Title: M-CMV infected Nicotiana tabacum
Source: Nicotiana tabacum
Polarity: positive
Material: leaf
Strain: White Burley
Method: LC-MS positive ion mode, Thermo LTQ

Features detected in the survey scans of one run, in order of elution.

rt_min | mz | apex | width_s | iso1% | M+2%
5.09 | 467.4 | 1.3e4 | 5 | - | -
5.09 | 820.2 | 1.2e4 | 4 | - | -
5.09 | 851.8 | 1.2e4 | 6 | - | -
5.10 | 320.2 | 3.1e4 | 3 | - | -
5.10 | 710.3 | 2.1e4 | 3 | - | -
5.10 | 503.5 | 1.8e4 | 5 | - | -
5.10 | 324.3 | 1.8e4 | 5 | - | -
5.10 | 539.5 | 1.4e4 | 5 | - | -
5.10 | 575.3 | 1.3e4 | 3 | - | -
5.10 | 514.3 | 1.2e4 | 6 | - | -
5.11 | 715.7 | 4.1e4 | 3 | - | -
5.11 | 297.3 | 3.4e4 | 5 | - | -
5.11 | 246.2 | 1.9e4 | 10 | - | -
5.11 | 740.5 | 1.3e4 | 6 | - | -
5.11 | 270.3 | 1.2e4 | 18 | - | -
5.12 | 254.2 | 4.7e4 | 2 | - | -
5.12 | 709.7 | 2.4e4 | 2 | - | -
5.12 | 667.3 | 2.4e4 | 3 | - | -
5.12 | 611.3 | 1.9e4 | 7 | - | -
5.12 | 403.4 | 1.9e4 | 5 | - | -
5.12 | 612.4 | 1.7e4 | 4 | - | -
5.12 | 471.4 | 1.7e4 | 10 | - | -
5.12 | 768.2 | 1.6e4 | 2 | - | -
5.12 | 734.3 | 1.6e4 | 2 | - | -
5.12 | 527.5 | 1.4e4 | 5 | - | -
5.12 | 449.3 | 1.4e4 | 4 | - | -
5.12 | 222.2 | 1.2e4 | 21 | - | -
5.12 | 567.3 | 1.2e4 | 5 | - | -
5.12 | 113.0 | 1.2e4 | 7 | - | -
5.12 | 501.3 | 1.2e4 | 2 | - | -
5.12 | 654.3 | 6.1e4 | 2 | 30 | 25
5.12 | 441.2 | 5.8e4 | 2 | 46 | -
5.12 | 312.5 | 3.2e4 | 2 | - | -
5.12 | 615.2 | 2.9e4 | 4 | - | -
5.12 | 793.5 | 2.1e4 | 10 | - | -
5.12 | 940.2 | 2.1e4 | 2 | - | -
5.12 | 211.2 | 1.9e4 | 15 | - | -
5.12 | 945.7 | 1.5e4 | 2 | - | -
5.12 | 476.4 | 1.5e4 | 5 | - | -
5.12 | 380.4 | 1.3e4 | 10 | - | -
5.13 | 750.9 | 6.4e4 | 2 | - | -
5.13 | 851.1 | 5.2e4 | 2 | 73 | -
5.13 | 223.1 | 4.8e4 | 2 | - | -
5.13 | 577.3 | 3.1e4 | 2 | - | -
5.13 | 706.1 | 2.3e4 | 1 | 59 | -
5.13 | 754.1 | 2.1e4 | 3 | - | -
5.13 | 386.3 | 2.0e4 | 6 | - | -
5.13 | 816.4 | 2.0e4 | 2 | - | -
5.13 | 460.4 | 2.0e4 | 2 | - | -
5.13 | 854.9 | 1.7e4 | 5 | - | -
5.13 | 685.2 | 1.7e4 | 7 | - | -
5.13 | 760.9 | 1.7e4 | 4 | - | -
5.13 | 149.1 | 1.6e4 | 6 | - | -
5.13 | 749.2 | 1.6e4 | 4 | - | -
5.13 | 473.5 | 1.6e4 | 5 | - | -
5.13 | 772.6 | 1.4e4 | 4 | - | -
5.13 | 602.5 | 1.4e4 | 9 | - | -
5.13 | 485.4 | 1.4e4 | 4 | - | -
5.13 | 858.8 | 1.4e4 | 9 | - | -
5.13 | 686.5 | 1.3e4 | 7 | - | -
5.13 | 797.7 | 1.2e4 | 10 | - | -
5.14 | 751.8 | 6.4e4 | 2 | - | -
5.14 | 799.7 | 4.2e4 | 2 | 29 | -
5.14 | 253.3 | 3.6e4 | 2 | - | -
5.14 | 231.1 | 3.1e4 | 3 | - | -
5.14 | 415.4 | 2.7e4 | 2 | - | -
5.14 | 501.6 | 1.6e4 | 4 | - | -
5.14 | 736.1 | 1.3e4 | 2 | - | -
5.14 | 474.4 | 1.2e4 | 3 | - | -
5.14 | 453.6 | 1.2e4 | 5 | - | -
5.14 | 239.3 | 5.9e4 | 2 | - | -
5.14 | 217.1 | 5.2e4 | 2 | - | -
5.14 | 673.5 | 4.3e4 | 3 | 49 | -
5.14 | 384.1 | 3.9e4 | 2 | - | -
5.14 | 653.4 | 3.7e4 | 2 | - | -
5.14 | 651.7 | 3.7e4 | 2 | - | -
5.14 | 664.6 | 3.6e4 | 1 | 37 | -
5.14 | 502.4 | 3.4e4 | 2 | - | -
5.14 | 794.4 | 2.9e4 | 2 | 74 | -
5.14 | 269.3 | 2.7e4 | 3 | - | -
5.14 | 484.3 | 2.5e4 | 3 | - | -
5.14 | 668.3 | 2.4e4 | 3 | - | -
5.14 | 421.4 | 2.3e4 | 4 | - | -
5.14 | 416.1 | 2.3e4 | 4 | - | -
5.14 | 417.1 | 2.0e4 | 4 | - | -
5.14 | 903.2 | 2.0e4 | 3 | - | -
5.14 | 414.2 | 1.7e4 | 4 | - | -
5.14 | 623.8 | 1.6e4 | 4 | - | -
5.14 | 756.5 | 1.4e4 | 5 | - | -
5.14 | 783.9 | 1.2e4 | 6 | - | -
5.15 | 335.4 | 4.5e4 | 2 | - | -
5.15 | 979.1 | 2.2e4 | 2 | - | -
5.15 | 256.4 | 1.9e4 | 4 | - | -
5.15 | 722.5 | 1.6e4 | 10 | - | -
5.15 | 692.6 | 1.4e4 | 6 | - | -
5.15 | 747.4 | 1.3e4 | 6 | - | -
5.16 | 617.5 | 5.5e4 | 2 | 40 | 19
5.16 | 257.2 | 4.2e4 | 3 | - | -
5.16 | 274.3 | 3.1e4 | 3 | - | -
5.16 | 172.2 | 2.0e4 | 2 | - | -
